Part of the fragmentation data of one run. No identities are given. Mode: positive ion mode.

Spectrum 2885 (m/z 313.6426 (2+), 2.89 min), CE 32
70.0289, 1216
84.0808, 1930
91.0540, 662
129.1024, 10000
136.0759, 8022
186.1238, 1362
233.0926, 1048
234.1422, 742
243.1457, 776
251.1028, 7944
252.1037, 818
281.0521, 689
299.0618, 1252
348.1879, 4509

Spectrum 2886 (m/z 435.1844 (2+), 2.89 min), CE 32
84.0445, 1201
84.0809, 1236
102.0550, 1755
124.0396, 1070
129.1024, 1954
141.0661, 3411
159.0766, 4072
187.0716, 1761
324.0783, 2030
342.1530, 1002
435.1829, 10000
550.2640, 947
568.2708, 1041
683.2972, 1495

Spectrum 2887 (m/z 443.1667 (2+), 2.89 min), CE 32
102.0552, 910
141.0660, 1359
159.0765, 1460
187.0712, 1031
226.1027, 1643
283.6157, 2018
284.1110, 1146
292.6210, 1655
350.1349, 3499
350.6357, 800
376.6475, 1344
385.6531, 1197
434.1616, 782
443.1669, 10000

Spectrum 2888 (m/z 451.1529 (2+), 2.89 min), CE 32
84.0445, 3159
84.0808, 4373
102.0551, 3350
129.1024, 3022
141.0660, 5786
159.0767, 6758
187.0715, 4739
291.6008, 1636
358.1207, 2778
384.6337, 2751
433.6377, 1661
442.1460, 2747
442.6453, 1600
451.1529, 10000

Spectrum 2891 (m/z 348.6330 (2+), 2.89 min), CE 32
70.0653, 686
72.0811, 619
84.0445, 2329
84.0809, 2340
88.0395, 577
110.0717, 1826
129.1025, 10000
181.0615, 1036
186.1245, 746
213.0970, 1016
234.1459, 635
243.1474, 523
324.1295, 530
453.1731, 896

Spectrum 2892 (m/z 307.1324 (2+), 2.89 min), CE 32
86.0965, 3127
88.0395, 1605
110.0714, 4446
141.1031, 1127
156.0771, 6821
156.1029, 1171
183.1128, 757
201.1236, 10000
202.1266, 948
254.6118, 650
271.1033, 877
289.6111, 693
368.1183, 1068
385.1480, 3364

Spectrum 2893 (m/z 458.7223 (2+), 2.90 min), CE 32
70.0653, 5166
72.0809, 10000
84.0809, 1777
110.0716, 3494
129.1023, 3958
159.0769, 2671
187.0723, 1664
215.1024, 1208
458.7241, 3613
544.2390, 1166
579.7607, 2209
580.2678, 1009
637.2736, 2133
637.7738, 1626

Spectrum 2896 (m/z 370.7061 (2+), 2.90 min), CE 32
84.0443, 1449
84.0808, 2201
86.0967, 3030
87.0553, 1439
110.0716, 10000
112.1122, 1600
129.1026, 2808
129.1387, 1915
155.0934, 1536
242.1859, 1450
266.1246, 2074
314.1617, 1160
362.1917, 1342
370.7053, 8965

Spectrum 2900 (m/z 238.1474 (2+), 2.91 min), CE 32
56.0496, 1114
74.0601, 4096
84.0445, 4037
84.0810, 3545
86.0965, 10000
110.0712, 832
129.1022, 5588
132.1015, 1117
212.1373, 1092
224.0647, 1619
226.1188, 981
230.1499, 1881
344.1931, 1782
374.2373, 1453

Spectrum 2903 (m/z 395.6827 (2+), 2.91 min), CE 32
72.0809, 6670
84.0444, 4951
84.0807, 3406
102.0549, 2416
129.1024, 10000
181.0614, 2174
239.1503, 2062
240.1346, 3447
262.1392, 4351
337.1498, 3330
355.1609, 4951
372.1881, 2098
373.1726, 5210
390.1978, 2258

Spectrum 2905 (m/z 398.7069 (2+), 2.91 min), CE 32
70.0653, 388
83.0605, 379
84.0445, 405
86.0965, 606
110.0714, 10000
130.0502, 493
147.0766, 639
155.0931, 832
266.1246, 378
381.1882, 739
390.1937, 415
398.7067, 6523
531.2899, 667
659.3470, 837

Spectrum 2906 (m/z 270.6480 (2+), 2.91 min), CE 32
70.0654, 1401
84.0445, 10000
86.0965, 5659
110.0715, 9604
132.1023, 1599
156.0769, 4688
191.1028, 2280
205.1002, 1292
253.4573, 3208
255.1090, 2162
268.6506, 1317
270.6485, 5317
324.1659, 3713
409.1952, 1482

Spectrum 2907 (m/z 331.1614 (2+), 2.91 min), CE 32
70.0287, 4294
70.0652, 1987
72.0809, 7446
84.0445, 3982
84.0811, 2479
102.0548, 2593
129.1024, 10000
145.0612, 2299
183.1134, 3303
226.1181, 3965
239.1494, 2238
240.1357, 2402
262.1396, 2324
373.1755, 2766

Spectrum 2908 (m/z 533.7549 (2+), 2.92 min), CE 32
84.0447, 7974
84.0809, 4399
101.0712, 9419
106.0501, 7075
116.0713, 4951
129.1027, 4810
143.0815, 3850
161.0927, 4512
171.0775, 3892
175.0727, 3784
189.0874, 4966
193.0827, 10000
216.0984, 2639
659.3417, 3845

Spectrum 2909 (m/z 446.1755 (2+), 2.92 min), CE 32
84.0444, 1099
86.0963, 1671
110.0708, 2328
129.1020, 860
209.0529, 642
324.0788, 1099
324.1642, 1073
379.6562, 859
435.2300, 1456
436.1673, 705
446.1742, 10000
568.2698, 2107
683.3085, 967
869.3497, 1285

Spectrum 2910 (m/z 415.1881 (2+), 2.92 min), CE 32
72.0808, 4910
84.0444, 4597
84.0809, 5312
110.0714, 2681
129.1024, 10000
141.0660, 3630
159.0765, 4111
240.1351, 3181
262.1398, 2634
355.1619, 2457
373.1719, 2408
406.1842, 2181
406.6755, 2288
415.1871, 5859

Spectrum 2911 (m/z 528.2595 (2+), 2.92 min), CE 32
84.0443, 3857
101.0711, 2764
110.0715, 5034
129.1012, 2335
130.0503, 1833
147.0774, 1403
195.0865, 1346
234.1095, 1436
369.1385, 1243
419.2270, 1808
519.2568, 3672
519.7516, 2264
528.2623, 10000
556.2849, 3000

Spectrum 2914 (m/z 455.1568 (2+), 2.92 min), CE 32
76.2133, 3074
84.0440, 6025
84.0810, 10000
85.2749, 2952
101.0711, 3364
110.0714, 6592
129.1026, 6216
159.0775, 4705
290.0259, 2900
362.1217, 3401
397.1441, 5488
410.1249, 5244
428.1386, 4939
436.3374, 4780

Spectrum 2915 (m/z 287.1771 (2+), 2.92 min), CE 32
70.0654, 1307
84.0448, 2087
86.0965, 1688
102.0552, 815
112.0871, 703
175.1189, 938
221.6310, 1381
222.6580, 841
230.6356, 7246
231.1381, 1345
248.6481, 745
278.1695, 629
278.6688, 789
287.1774, 10000

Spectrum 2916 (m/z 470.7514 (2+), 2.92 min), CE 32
70.0653, 338
74.0601, 735
84.0445, 504
110.0714, 2451
156.0773, 1104
203.1028, 647
287.1769, 595
291.1846, 460
345.6798, 1045
355.7063, 684
402.2217, 3909
402.7233, 1215
462.2411, 509
470.7518, 10000

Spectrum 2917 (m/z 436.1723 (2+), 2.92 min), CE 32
84.0439, 3110
84.0811, 2157
100.9368, 2146
102.0549, 2823
110.0712, 10000
124.0392, 2581
129.1024, 4142
141.0657, 4872
159.0766, 6452
187.0708, 2680
187.1060, 2056
369.6742, 2298
427.1922, 3908
684.2825, 2735

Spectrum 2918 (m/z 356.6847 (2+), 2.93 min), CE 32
84.0446, 5176
84.0808, 3530
88.0399, 2786
102.0553, 2688
110.0719, 10000
129.1026, 5381
130.0492, 5659
147.0773, 3540
188.0467, 2634
206.0572, 4023
224.0679, 2603
267.1093, 2644
321.0836, 3967
347.6800, 3137

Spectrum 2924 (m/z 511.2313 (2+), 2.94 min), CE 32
84.0448, 3867
84.0813, 3367
102.0558, 2932
110.0720, 2825
129.1022, 5259
130.0504, 3638
136.0768, 1423
147.0768, 1952
148.0613, 3601
474.2282, 2847
489.2314, 10000
489.7327, 3335
495.8823, 1738
504.8912, 1726

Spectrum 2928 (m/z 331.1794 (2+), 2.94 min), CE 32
84.0808, 854
86.0965, 5869
129.1024, 3167
130.0501, 612
143.1181, 10000
144.1212, 588
171.1130, 1611
216.1344, 1247
241.0819, 727
258.1073, 1259
322.1741, 595
345.1765, 951
491.2465, 3040
492.2502, 629

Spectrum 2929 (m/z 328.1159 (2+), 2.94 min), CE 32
84.0445, 2156
84.0809, 2690
242.0746, 1998
290.0464, 1239
297.0978, 2201
297.5898, 7383
298.0890, 1290
306.1024, 3113
308.0556, 1077
310.5977, 2722
319.1106, 3018
319.6030, 9165
320.1039, 2157
328.1157, 10000

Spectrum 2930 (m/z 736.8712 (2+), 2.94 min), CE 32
102.0551, 671
129.1024, 3284
130.0506, 293
147.0766, 300
186.1235, 264
240.1348, 630
275.1710, 308
652.2885, 281
663.8391, 631
664.3386, 319
670.3008, 295
728.3659, 421
736.8751, 10000
874.4832, 257

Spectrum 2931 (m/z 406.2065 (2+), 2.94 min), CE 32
84.0445, 2229
86.0965, 1227
102.0554, 985
110.0714, 9502
112.0866, 847
156.0769, 9580
341.6815, 808
397.1989, 4292
397.7014, 1604
406.2069, 10000
415.1971, 1256
543.2480, 807
628.3348, 798
656.3383, 1151

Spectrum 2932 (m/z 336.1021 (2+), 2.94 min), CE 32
84.0443, 6616
84.0808, 7373
129.1021, 2676
130.0863, 2241
240.9901, 4312
258.1425, 2598
305.0836, 6406
305.5785, 3438
314.0896, 10000
314.5889, 2859
324.0271, 2350
327.0979, 2859
336.1039, 3621
352.0238, 2168

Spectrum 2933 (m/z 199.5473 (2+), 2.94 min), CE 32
74.0965, 4543
84.0445, 10000
100.0761, 2722
140.0014, 3042
144.9986, 2350
158.0141, 2174
163.5377, 1827
168.9748, 3269
171.0879, 2059
183.9131, 4807
184.9693, 9980
186.0091, 1918
188.9250, 1740
204.0194, 3193

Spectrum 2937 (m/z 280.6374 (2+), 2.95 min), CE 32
73.0467, 309
84.0446, 914
110.0712, 710
175.1188, 423
221.0187, 316
265.0205, 670
266.9994, 471
283.0305, 1758
299.0617, 10000
304.1648, 357
433.2067, 511

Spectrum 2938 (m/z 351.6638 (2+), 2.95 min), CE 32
84.0441, 8493
84.0805, 3995
101.0706, 2935
110.0710, 8025
130.0503, 4778
136.0761, 10000
147.0761, 5927
240.9906, 3442
321.1579, 3752
329.6667, 3941
332.1700, 4133
333.1695, 3072
342.6414, 3742
351.6596, 4682

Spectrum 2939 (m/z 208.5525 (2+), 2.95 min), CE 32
72.9375, 1665
84.0445, 10000
102.9476, 1448
140.0032, 2340
144.0815, 1559
154.5327, 2128
163.5370, 4559
164.0576, 2829
176.9862, 2043
186.0080, 2463
204.0176, 6237
222.0276, 1754
227.0214, 2886
229.0019, 2618

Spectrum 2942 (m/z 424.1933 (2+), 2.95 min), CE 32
72.0808, 3103
84.0442, 2371
84.0806, 2122
102.0550, 3347
124.0397, 2162
129.1026, 6099
141.0662, 6558
159.0767, 10000
187.0715, 6616
239.1505, 1835
240.1342, 2036
262.1403, 2820
373.1729, 1458
661.3174, 3623

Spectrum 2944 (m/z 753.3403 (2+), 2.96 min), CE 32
110.0707, 1923
120.8369, 286
129.1009, 317
138.0664, 269
216.5725, 291
253.0957, 511
302.8125, 318
349.1271, 372
638.8016, 1113
655.1077, 346
744.3395, 409
744.8262, 938
753.3423, 10000
1024.5254, 382

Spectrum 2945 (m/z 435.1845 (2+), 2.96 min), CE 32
70.0655, 1570
84.0446, 2573
84.0810, 2339
110.0719, 3401
116.0709, 1897
120.0815, 1460
129.1026, 2632
141.0663, 1919
159.0770, 1991
187.0714, 1368
217.0639, 4907
275.0546, 2115
338.0836, 2024
435.1825, 10000

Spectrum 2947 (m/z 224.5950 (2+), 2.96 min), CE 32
84.0445, 2309
107.0493, 5574
110.0352, 1944
110.0716, 6472
121.0650, 2710
136.0758, 10000
170.0765, 8890
176.0820, 6921
193.0795, 2385
207.0334, 1843
208.0333, 3342
219.0881, 2144
227.0416, 6251
279.1098, 2370

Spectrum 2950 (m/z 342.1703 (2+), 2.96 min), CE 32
84.0447, 2095
84.0811, 2253
86.0966, 3638
102.0552, 1526
110.0715, 1688
129.1024, 8965
130.0506, 2080
143.1180, 6299
171.1141, 1486
213.0878, 1313
216.1354, 3962
342.1739, 10000
513.2266, 2930
661.3488, 3132

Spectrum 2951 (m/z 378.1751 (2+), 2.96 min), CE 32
70.0653, 10000
87.0555, 1458
88.0393, 1044
98.0237, 1145
112.0874, 811
113.0712, 2418
116.0707, 6040
141.0659, 1655
196.0608, 1024
255.1089, 1193
312.6193, 902
348.1404, 1423
386.2137, 952
501.2439, 1465

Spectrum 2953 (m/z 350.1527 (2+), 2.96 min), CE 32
84.0448, 1935
197.5922, 1582
203.5913, 1145
212.5970, 2917
277.1189, 911
318.6384, 1793
327.6439, 1523
332.6316, 1056
335.1484, 894
341.1472, 1447
341.6395, 4075
342.1363, 973
350.1523, 10000
394.1763, 933

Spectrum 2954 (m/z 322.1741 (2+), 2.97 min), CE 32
84.0447, 3928
84.0812, 1799
86.0965, 10000
102.0549, 1797
129.1018, 2495
130.0502, 2988
143.1183, 3821
147.0773, 1259
171.1133, 910
196.1077, 1750
226.1206, 1393
299.6651, 958
313.6606, 1460
558.2538, 1012

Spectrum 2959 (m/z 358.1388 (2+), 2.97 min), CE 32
72.0810, 2932
84.0446, 6387
84.0805, 4265
86.0968, 3118
101.0712, 2291
102.0556, 2800
110.0718, 3083
129.1026, 10000
130.0518, 1893
143.1186, 2118
159.0770, 3135
207.0619, 1962
291.6190, 7583
322.0817, 1826

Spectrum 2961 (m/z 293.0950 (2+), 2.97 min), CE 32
84.0443, 7905
102.0550, 4551
110.0716, 3518
159.0760, 2646
183.0600, 3311
205.5719, 2769
206.0634, 8794
220.0608, 2373
228.5742, 10000
229.0725, 2812
261.5800, 2788
284.0888, 5625
284.5854, 4692
293.0971, 2581

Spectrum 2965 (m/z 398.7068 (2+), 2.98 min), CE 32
70.0650, 701
84.0447, 3105
102.0551, 978
106.0506, 792
110.0713, 10000
221.1034, 803
249.0976, 741
331.5889, 2423
345.5869, 1459
389.1098, 723
390.1945, 915
398.7088, 5869
521.4512, 744
659.3315, 756

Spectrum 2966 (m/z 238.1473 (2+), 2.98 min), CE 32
56.0498, 1139
74.0600, 3511
84.0444, 2085
84.0807, 2346
86.0963, 6470
129.1020, 3620
132.1010, 1185
208.0703, 1976
223.9783, 1042
224.0637, 10000
230.1484, 1647
241.0361, 1174
344.1975, 1088
374.2370, 1252

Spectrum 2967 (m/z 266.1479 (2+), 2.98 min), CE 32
84.0444, 6655
86.0965, 4417
88.0395, 1235
101.0707, 946
102.0553, 2218
130.0499, 9316
147.0771, 2961
213.0876, 1160
255.1083, 10000
256.1106, 865
272.1352, 7065
357.2258, 2052
385.2212, 2612
402.2483, 1322

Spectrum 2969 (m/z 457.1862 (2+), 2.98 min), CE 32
72.0809, 10000
110.0713, 2944
159.0762, 493
169.0968, 924
187.1076, 1350
215.1026, 1917
253.0931, 1225
399.1598, 734
457.1805, 1154
553.2015, 485
628.2301, 451
699.2709, 1194
814.3067, 1124
815.3035, 463

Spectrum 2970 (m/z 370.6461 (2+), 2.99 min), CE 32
84.0445, 10000
101.0712, 1521
110.0715, 6138
129.0663, 1190
167.0821, 1277
195.0768, 2487
213.0872, 1648
225.0984, 1105
241.0818, 2507
243.1087, 1697
249.0982, 1133
344.1223, 1159
353.1273, 1377
483.1851, 1537

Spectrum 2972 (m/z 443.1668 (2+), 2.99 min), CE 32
84.0809, 980
102.0548, 621
141.0659, 783
159.0763, 657
226.1029, 1279
283.6151, 816
350.1328, 662
367.6414, 581
376.6476, 3867
377.1458, 1650
385.6532, 1771
434.1606, 1704
434.6588, 919
443.1665, 10000

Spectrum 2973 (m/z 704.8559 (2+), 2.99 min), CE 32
110.0715, 650
155.1181, 378
183.1128, 357
200.1398, 1100
228.1354, 508
431.2731, 642
568.3389, 453
591.2966, 358
660.3381, 361
696.3536, 1155
696.8335, 383
704.8572, 10000
824.4454, 541
1181.5757, 358

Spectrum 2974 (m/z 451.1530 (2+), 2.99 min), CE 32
84.0444, 2373
84.0810, 4834
102.0550, 2432
124.0397, 1404
129.1025, 2966
141.0663, 3647
159.0766, 3862
187.0718, 2411
384.6331, 3220
433.1407, 1752
433.6373, 1545
442.1484, 3521
442.6436, 2303
451.1536, 10000

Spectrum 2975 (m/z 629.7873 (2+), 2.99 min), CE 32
110.0715, 10000
129.1024, 3489
166.0613, 3210
195.0874, 1093
234.1243, 1597
251.1506, 3784
591.9517, 1401
592.2800, 1307
594.6309, 1787
594.9592, 1641
623.6393, 1490
623.9693, 1500
818.8871, 2454
819.3862, 1990

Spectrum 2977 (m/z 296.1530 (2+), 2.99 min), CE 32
60.0447, 2749
84.0445, 10000
84.0810, 6063
86.0965, 4190
88.0395, 3533
102.0553, 4530
106.0501, 9321
129.1024, 9594
226.1040, 5784
226.5982, 3178
283.6168, 2852
284.1061, 4968
292.6214, 4590
299.0617, 4232

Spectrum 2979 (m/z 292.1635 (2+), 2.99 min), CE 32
84.0447, 7803
84.0809, 4114
90.9478, 2263
102.0547, 2352
110.0717, 5908
136.0766, 10000
159.0779, 3330
161.9615, 2484
165.0551, 3965
182.0815, 8047
195.0747, 2520
247.1081, 9033
274.0913, 2788
277.9211, 2896

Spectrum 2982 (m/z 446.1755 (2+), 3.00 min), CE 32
84.0444, 906
84.0812, 998
110.0713, 939
129.1023, 789
324.1649, 1392
410.1323, 559
419.1346, 688
427.1660, 663
435.2311, 990
436.1687, 790
446.1746, 10000
568.2716, 721
736.3084, 733
869.3644, 1952

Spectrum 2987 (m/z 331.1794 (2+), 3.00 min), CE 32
72.0809, 3044
84.0445, 1686
84.0812, 1368
86.0965, 5820
102.0556, 1069
129.1025, 4973
130.0504, 982
143.1181, 10000
171.1142, 1466
171.1516, 1053
216.1347, 1312
240.1378, 981
345.1783, 1334
491.2466, 3281

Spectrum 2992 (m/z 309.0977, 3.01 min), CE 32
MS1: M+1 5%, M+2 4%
84.0804, 51
218.8670, 57
273.0782, 87
291.0856, 737
309.0978, 10000

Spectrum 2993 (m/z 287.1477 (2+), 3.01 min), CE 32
60.0446, 3748
70.0653, 1177
84.0445, 5991
84.0808, 3008
86.0964, 5513
106.0500, 9775
129.1025, 10000
226.1182, 2323
230.6352, 3242
244.1295, 1425
337.1508, 1221
355.1635, 2192
440.2514, 1337
468.2447, 1864

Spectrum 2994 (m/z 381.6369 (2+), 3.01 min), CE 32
84.0442, 5112
84.0810, 4082
86.0966, 10000
101.0707, 1855
102.0542, 1937
110.0714, 7119
129.1025, 5801
136.0758, 3181
155.0824, 1704
243.1090, 1582
381.6409, 1700
535.2374, 1248
650.2602, 1804
740.2756, 1326

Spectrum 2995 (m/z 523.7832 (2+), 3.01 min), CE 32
84.0440, 1361
84.0805, 2164
110.0717, 1335
117.1018, 2671
129.1034, 3765
211.1062, 952
228.1338, 1603
410.2190, 1333
465.7402, 953
477.2385, 1115
523.7830, 10000
576.2991, 1207
691.3236, 2161
819.4239, 2457

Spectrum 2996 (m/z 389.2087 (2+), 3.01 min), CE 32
72.0809, 2634
74.0603, 2538
84.0446, 10000
84.0810, 3789
88.0393, 2024
106.0496, 2237
110.0715, 6427
129.1021, 5733
161.0924, 3367
181.0607, 2729
189.0878, 2438
340.6405, 1875
436.5297, 2279
490.2622, 2194

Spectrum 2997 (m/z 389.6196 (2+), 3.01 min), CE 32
72.0808, 6087
74.0600, 5595
84.0445, 7654
84.0807, 5017
101.0715, 3078
110.0714, 6733
116.0708, 3321
129.1024, 10000
161.0927, 6527
189.0874, 4436
240.1351, 3269
340.6414, 3716
490.2613, 4328
589.3271, 3418

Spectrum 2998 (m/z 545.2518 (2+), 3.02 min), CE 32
84.0445, 3318
84.0808, 2150
101.0712, 3174
110.0717, 6523
129.1024, 2998
154.0976, 2228
155.0810, 3340
182.0926, 2251
276.1552, 2144
311.1364, 1953
536.2465, 6646
536.7418, 10000
537.2400, 3521
545.2517, 4006

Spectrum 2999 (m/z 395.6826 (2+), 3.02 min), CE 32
72.0811, 4404
84.0445, 5640
84.0809, 3176
101.0711, 1820
110.0716, 3188
129.1023, 10000
136.0758, 2922
181.0604, 1942
240.1346, 2690
262.1412, 2690
337.1498, 3652
355.1611, 3220
373.1723, 3572
390.1976, 1958

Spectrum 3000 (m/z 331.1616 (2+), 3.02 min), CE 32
72.0810, 7202
84.0444, 2479
84.0812, 1331
86.0967, 6079
102.0553, 1434
129.1026, 5186
143.1180, 10000
171.1144, 1749
171.1504, 7402
183.1129, 1949
199.1447, 4692
233.1136, 1207
258.1093, 1279
491.2466, 2754

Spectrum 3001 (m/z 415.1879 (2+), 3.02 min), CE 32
72.0812, 3413
84.0448, 4216
84.0810, 4177
102.0556, 2588
110.0716, 2056
129.1024, 10000
141.0667, 3613
159.0773, 5317
187.0726, 2448
240.1368, 3496
262.1424, 2642
337.1527, 2040
373.1714, 1715
415.1851, 3784

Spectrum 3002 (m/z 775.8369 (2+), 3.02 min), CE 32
110.0711, 1837
129.1028, 1372
138.0560, 453
195.0867, 706
218.4497, 636
226.4957, 557
436.2816, 475
621.2109, 542
723.3112, 929
775.8405, 10000
930.4321, 525

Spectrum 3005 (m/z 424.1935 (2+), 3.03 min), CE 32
72.0806, 3237
84.0442, 2360
84.0810, 2754
101.0712, 2068
102.0549, 3352
124.0389, 2208
129.1029, 6309
141.0661, 5942
159.0760, 10000
187.0714, 7090
239.1520, 1960
262.1392, 2793
372.1904, 1958
661.3086, 2482

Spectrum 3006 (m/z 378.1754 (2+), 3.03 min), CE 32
70.0653, 10000
84.0448, 1509
84.0810, 1486
86.0966, 1757
88.0396, 1157
98.0239, 1427
110.0719, 2455
113.0710, 2581
116.0708, 6318
129.1030, 1760
141.0664, 1539
369.6635, 1212
386.2111, 1084
501.2430, 1245

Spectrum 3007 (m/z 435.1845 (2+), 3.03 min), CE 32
72.0810, 5151
84.0447, 1722
84.0813, 2147
110.0716, 4011
129.1024, 3228
141.0657, 1842
159.0767, 3032
187.0708, 1376
217.0648, 4307
249.0992, 1379
275.0537, 1682
426.2257, 1953
426.7074, 1515
435.1875, 10000

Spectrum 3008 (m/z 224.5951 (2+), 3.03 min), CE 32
207.0320, 1111
208.0331, 2052
209.0262, 838
210.0111, 677
211.0059, 323
227.0415, 10000
228.0223, 1641
229.0052, 1328

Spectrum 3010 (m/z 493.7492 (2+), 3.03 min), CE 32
84.0444, 958
84.0808, 1118
101.0711, 454
102.0549, 620
110.0715, 6396
129.1025, 1609
167.0920, 471
195.0862, 2072
290.1642, 732
308.1729, 550
432.2194, 453
484.7423, 615
485.2420, 455
493.7493, 10000

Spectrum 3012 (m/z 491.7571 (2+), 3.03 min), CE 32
84.0445, 2717
84.0809, 5083
86.0965, 1626
87.0555, 2135
102.0552, 1969
110.0716, 4019
129.1025, 10000
130.0503, 2198
132.0771, 1899
140.0700, 1311
147.0763, 2482
426.2107, 1245
483.2453, 2463
491.7556, 7793

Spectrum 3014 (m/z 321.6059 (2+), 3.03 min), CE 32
70.0652, 2413
84.0444, 3447
102.0550, 3225
116.0709, 1267
141.0660, 2286
159.0764, 2396
206.0626, 2776
228.5748, 3005
234.5739, 3042
257.5746, 1295
299.0958, 4348
313.0929, 3630
321.6060, 10000
456.1421, 1436

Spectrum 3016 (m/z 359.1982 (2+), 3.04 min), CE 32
70.0652, 1059
84.0445, 1171
86.0962, 1004
102.0550, 634
110.0714, 632
284.6449, 498
293.6516, 1577
294.1484, 478
302.6559, 2445
341.1912, 970
350.1928, 5718
350.2856, 505
350.6927, 1732
359.1985, 10000

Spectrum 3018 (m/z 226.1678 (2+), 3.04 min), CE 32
58.0655, 1313
84.0811, 1486
98.0970, 520
112.1129, 1538
181.9167, 1044
208.0323, 1221
208.6501, 2139
210.0319, 800
217.6546, 2962
218.1584, 1056
226.1667, 1413
228.0424, 10000
228.9987, 3706
230.0029, 1324

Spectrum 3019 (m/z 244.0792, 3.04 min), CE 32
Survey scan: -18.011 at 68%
70.0657, 1722
84.0437, 942
84.0801, 530
86.0956, 405
102.0537, 414
105.1098, 338
129.1013, 546
147.1113, 566
164.1516, 323
185.9089, 371
226.0655, 1335
229.9262, 984
230.0009, 552
244.0770, 10000

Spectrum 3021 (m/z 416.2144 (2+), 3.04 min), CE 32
70.0653, 3602
84.0445, 1032
110.0719, 1599
112.0871, 5306
129.1024, 1755
140.0819, 2432
157.1081, 1029
191.0807, 889
226.1198, 1952
241.1294, 10000
252.0982, 1131
269.1246, 2146
287.1360, 5631
399.1575, 1353

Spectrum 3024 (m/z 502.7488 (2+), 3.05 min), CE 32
84.0445, 784
84.0807, 825
87.0555, 929
110.0709, 2137
129.1017, 701
132.0770, 1062
268.1266, 661
373.2098, 634
437.2047, 635
446.2110, 943
474.2604, 706
494.2333, 1121
502.7489, 10000
762.3912, 850

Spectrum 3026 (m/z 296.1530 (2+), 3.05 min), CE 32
84.0447, 517
129.1030, 415
265.0197, 457
267.0013, 400
273.5807, 354
281.0519, 1692
283.0301, 1763
299.0619, 10000

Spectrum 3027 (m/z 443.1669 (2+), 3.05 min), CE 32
70.0651, 1319
84.0445, 2572
86.0965, 10000
110.0718, 4433
125.0705, 1698
129.1021, 1576
130.0497, 1257
133.0608, 2271
156.0775, 2516
167.0924, 3144
185.1030, 1283
244.0901, 1233
314.1421, 2122
376.6400, 1540

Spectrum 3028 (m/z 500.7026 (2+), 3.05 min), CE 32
70.0653, 2654
112.0870, 3552
115.0866, 2598
157.1086, 1014
187.1080, 3745
239.1503, 3273
256.1771, 1535
343.2086, 1465
357.2247, 2786
371.2039, 8394
372.2059, 1168
385.2190, 2358
472.2518, 10000
473.2559, 1894

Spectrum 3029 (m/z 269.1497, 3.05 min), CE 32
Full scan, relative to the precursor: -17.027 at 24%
70.0653, 3371
76.9416, 2758
84.0449, 4432
110.0717, 9375
130.0866, 6825
154.0867, 4153
182.0824, 10000
214.0863, 4391
223.1559, 3230
241.1516, 4236
242.0299, 3194
251.1366, 3435

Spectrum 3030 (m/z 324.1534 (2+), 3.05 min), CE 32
70.0653, 1339
72.0809, 2693
84.0445, 1370
88.0395, 1820
102.0550, 1416
112.0871, 1158
127.0867, 1696
130.0499, 976
142.0866, 1257
148.0606, 1085
187.1080, 10000
415.1949, 1019
433.2042, 6421
434.2082, 1088

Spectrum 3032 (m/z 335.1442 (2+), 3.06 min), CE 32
70.0652, 1193
72.0808, 1208
112.0870, 1110
115.0864, 1067
187.1080, 3672
239.1492, 1182
241.1283, 1138
335.1440, 5273
403.2298, 793
416.1765, 1110
532.2725, 4526
533.2852, 822
647.3002, 10000
648.3015, 2559

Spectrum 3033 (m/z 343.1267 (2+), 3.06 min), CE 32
184.0682, 1653
185.1033, 1708
205.0790, 7178
214.0844, 8745
223.0901, 2715
255.6030, 1693
269.6003, 4731
278.6054, 3206
325.1162, 2986
334.1212, 5034
334.6179, 1869
343.1269, 10000
367.1280, 1694
409.1486, 1505

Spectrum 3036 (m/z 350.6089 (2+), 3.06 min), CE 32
84.0445, 3708
102.0551, 5576
112.0875, 1278
130.0504, 1231
185.1038, 1691
263.5891, 4028
277.5867, 4753
286.5919, 1389
290.1026, 2220
299.1075, 10000
299.6078, 2590
342.1055, 1208
350.6090, 1089
425.1224, 3713

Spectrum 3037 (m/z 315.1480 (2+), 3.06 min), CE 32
70.0653, 2920
72.0809, 4287
84.0445, 3428
88.0395, 2440
102.0550, 2930
112.0870, 2338
127.0869, 2291
130.0501, 1982
141.1025, 1584
142.0860, 1648
157.1087, 2502
187.1079, 10000
397.1829, 1888
415.1934, 5205

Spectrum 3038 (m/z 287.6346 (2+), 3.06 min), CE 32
110.0714, 4819
110.0967, 1927
136.0758, 10000
152.5922, 5161
165.0547, 2659
166.5893, 1176
167.1187, 1155
182.0812, 2450
195.1149, 2369
257.1263, 5317
257.6279, 1454
265.6399, 1057
304.1778, 1508
332.1721, 2096

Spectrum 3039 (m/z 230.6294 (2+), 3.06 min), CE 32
56.0500, 6313
70.0652, 3727
72.0809, 3085
84.0446, 6256
102.0551, 4822
136.9047, 3802
167.0831, 3868
168.0671, 2709
187.1087, 3796
188.9257, 2689
230.6328, 3965
246.1555, 10000
311.1823, 3240
377.1918, 4796

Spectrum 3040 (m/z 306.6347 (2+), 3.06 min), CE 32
70.0652, 4116
72.0809, 5264
84.0445, 10000
102.0550, 6699
112.0871, 2698
130.0500, 6367
148.0604, 3455
152.0706, 5552
241.0817, 4199
259.0925, 5303
294.1445, 3096
306.6353, 3154
336.1666, 4436
397.1827, 3391

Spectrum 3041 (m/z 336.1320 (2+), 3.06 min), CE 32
70.0652, 2549
112.0871, 2888
187.1082, 4326
239.1502, 2234
248.6082, 2189
262.6068, 2074
295.1199, 1968
313.1308, 2380
318.1224, 2371
327.1277, 3083
336.1328, 9512
533.2752, 3735
648.3024, 10000
649.3036, 2223

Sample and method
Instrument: Thermo Q Exactive HF-X Orbitrap
Study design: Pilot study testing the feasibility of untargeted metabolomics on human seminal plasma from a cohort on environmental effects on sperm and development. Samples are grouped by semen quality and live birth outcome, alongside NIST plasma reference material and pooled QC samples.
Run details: run type: pooled QC; material: Seminal plasma; chromatography: Reversed phase; Acquity UPLC HSS T3 C18 (100 x 2.1mm, 1.8um)
Dataset: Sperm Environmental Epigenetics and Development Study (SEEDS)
